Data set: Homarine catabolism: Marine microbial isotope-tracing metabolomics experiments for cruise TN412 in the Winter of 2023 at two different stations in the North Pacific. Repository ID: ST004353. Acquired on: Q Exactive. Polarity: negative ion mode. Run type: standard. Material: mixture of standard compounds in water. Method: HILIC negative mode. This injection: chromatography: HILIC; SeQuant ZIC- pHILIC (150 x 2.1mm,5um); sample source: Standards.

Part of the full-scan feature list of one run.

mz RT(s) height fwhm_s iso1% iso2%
119.048 1445 4.3e4 4 - -
61.036 1446 6.6e4 33 - -
140.034 1447 8.8e4 48 - -
164.065 1447 8.1e4 33 - -
126.066 1447 7.4e4 11 - -
145.040 1447 6.4e4 17 - -
161.082 1447 6.3e4 19 - -
155.035 1447 5.5e4 15 - -
104.034 1447 5.3e4 36 - -
176.065 1447 5.2e4 16 - -
236.079 1447 5.0e4 20 - -
115.075 1448 2.1e5 61 - -
134.981 1448 1.8e5 42 - -
83.032 1448 8.0e4 17 - -
164.939 1448 6.0e4 28 - -
142.013 1448 5.3e4 6 - -
112.984 1448 3.6e4 4 - -
94.979 1449 3.9e5 22 - -
129.091 1449 9.0e4 45 - -
63.999 1449 6.6e4 8 - -
183.052 1449 5.6e4 21 - -
112.027 1449 5.1e4 10 - -
153.049 1449 4.5e4 18 - -
142.050 1449 4.4e4 9 - -
214.080 1450 9.1e4 22 - -
230.068 1450 6.7e4 59 - -
128.009 1450 5.1e4 41 - -
93.020 1450 4.0e4 7 - -
123.030 1451 1.3e5 19 - -
214.080 1451 1.2e5 44 - -
138.913 1451 6.3e4 18 - -
184.072 1451 5.9e4 42 - -
82.040 1452 4.0e5 7 - -
116.024 1452 3.7e5 67 - -
151.050 1452 3.1e5 65 - -
127.014 1452 2.4e5 35 - -
64.005 1452 7.1e4 39 - -
81.008 1452 6.8e4 23 - -
233.068 1452 6.5e4 17 - -
70.029 1452 6.5e4 34 - -
181.061 1452 6.0e4 8 - -
100.022 1452 5.7e4 18 - -
169.025 1452 5.4e4 18 - -
196.036 1452 5.2e4 7 - -
163.025 1452 5.2e4 45 - -
102.987 1452 4.9e4 25 - -
156.056 1452 4.5e4 11 - -
87.044 1453 2.0e5 84 - -
122.024 1453 1.4e5 63 - -
106.016 1453 8.4e4 8 - -
208.072 1453 7.1e4 34 - -
137.046 1454 2.3e5 45 - -
162.041 1454 4.8e4 6 - -
131.024 1454 3.8e4 9 - -
183.040 1455 6.0e4 21 - -
110.037 1455 6.0e4 16 - -
138.066 1456 2.8e5 87 - -
220.084 1456 8.9e4 54 - -
143.035 1456 8.9e4 66 - -
94.003 1456 4.0e5 79 - -
123.030 1456 1.3e5 8 - -
145.040 1456 6.7e4 25 - -
61.001 1458 3.6e5 17 - -
99.055 1458 1.3e5 26 - -
131.045 1458 6.0e4 9 - -
181.036 1458 5.9e4 17 - -
108.008 1458 5.7e4 37 - -
157.011 1458 4.9e4 5 - -
148.062 1458 4.9e4 7 - -
73.039 1458 4.9e4 11 - -
152.082 1458 4.0e4 16 - -
211.083 1458 3.8e4 6 - -
91.021 1458 1.3e5 82 - -
94.040 1458 1.1e5 31 - -
129.055 1458 6.7e4 17 - -
119.043 1458 5.5e4 6 - -
103.014 1458 4.7e4 7 - -
82.040 1459 4.3e5 23 - -
98.035 1459 4.0e5 63 - -
112.003 1459 3.1e5 51 - -
117.018 1459 2.6e5 68 - -
79.029 1459 2.5e5 65 - -
109.003 1459 2.0e5 27 - -
188.057 1459 1.5e5 38 - -
112.027 1459 8.1e4 12 - -
204.088 1459 7.9e4 19 - -
157.025 1459 6.3e4 26 - -
98.043 1459 6.0e4 18 - -
120.971 1459 4.2e4 6 - -
107.037 1460 7.0e4 42 - -
73.028 1461 2.0e5 82 - -
114.038 1461 4.8e4 11 - -
61.001 1462 2.7e5 4 - -
233.068 1462 7.0e4 14 - -
190.918 1462 5.5e4 47 - -
107.060 1462 4.3e4 22 - -
89.023 1463 1.2e5 63 - -
136.039 1463 6.9e4 33 - -
191.975 1463 6.1e4 10 - -
82.960 1463 4.8e4 9 - -
